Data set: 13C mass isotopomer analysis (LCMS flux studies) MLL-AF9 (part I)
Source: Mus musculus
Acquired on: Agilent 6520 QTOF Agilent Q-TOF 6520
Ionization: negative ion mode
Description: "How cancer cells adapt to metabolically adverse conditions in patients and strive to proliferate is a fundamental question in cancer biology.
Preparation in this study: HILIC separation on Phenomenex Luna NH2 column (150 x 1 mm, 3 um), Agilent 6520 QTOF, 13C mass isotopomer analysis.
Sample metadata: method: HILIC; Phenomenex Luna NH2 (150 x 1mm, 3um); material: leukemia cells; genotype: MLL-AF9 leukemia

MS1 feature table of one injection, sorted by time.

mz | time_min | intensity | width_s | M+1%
261.053 | 11.72 | 1.4e3 | 12 | -
330.076 | 11.72 | 1.4e3 | 6 | -
171.004 | 11.74 | 4.1e3 | 5 | -
349.016 | 11.74 | 3.4e3 | 8 | -
792.572 | 11.74 | 2.4e3 | 92 | -
152.994 | 11.74 | 2.0e3 | 8 | -
360.959 | 11.74 | 1.4e3 | 8 | -
250.038 | 11.76 | 2.0e3 | 13 | -
503.099 | 11.76 | 1.4e3 | 26 | -
232.092 | 11.77 | 3.7e3 | 9 | -
522.110 | 11.77 | 1.7e3 | 36 | -
501.098 | 11.77 | 1.6e3 | 69 | -
347.093 | 11.77 | 1.6e3 | 10 | -
285.100 | 11.77 | 1.3e3 | 6 | -
369.239 | 11.79 | 1.5e3 | 74 | -
886.541 | 11.79 | 1.4e3 | 6 | -
179.055 | 11.81 | 5.2e3 | 9 | 15
819.593 | 11.81 | 2.7e3 | 158 | -
218.077 | 11.81 | 2.5e3 | 9 | -
259.103 | 11.81 | 2.3e3 | 9 | -
219.065 | 11.82 | 1.7e3 | 9 | -
377.130 | 11.82 | 1.3e3 | 7 | -
298.027 | 11.86 | 3.5e3 | 10 | -
433.191 | 11.86 | 2.7e3 | 9 | 25
177.036 | 11.86 | 2.0e3 | 10 | -
678.470 | 11.86 | 1.2e3 | 64 | -
232.923 | 11.87 | 3.8e3 | 84 | -
332.915 | 11.87 | 3.5e3 | 130 | -
211.081 | 11.87 | 1.4e3 | 20 | -
142.022 | 11.87 | 1.3e3 | 19 | -
551.644 | 11.87 | 1.2e3 | 11 | -
1066.321 | 11.89 | 2.2e3 | 15 | 54
210.931 | 11.89 | 1.6e3 | 23 | -
470.254 | 11.89 | 1.3e3 | 15 | -
313.908 | 11.89 | 1.3e3 | 27 | -
260.918 | 11.91 | 2.8e3 | 131 | -
854.500 | 11.91 | 1.6e3 | 84 | -
252.053 | 11.91 | 1.5e3 | 10 | -
257.924 | 11.92 | 4.7e3 | 142 | -
669.457 | 11.92 | 2.2e3 | 15 | 39
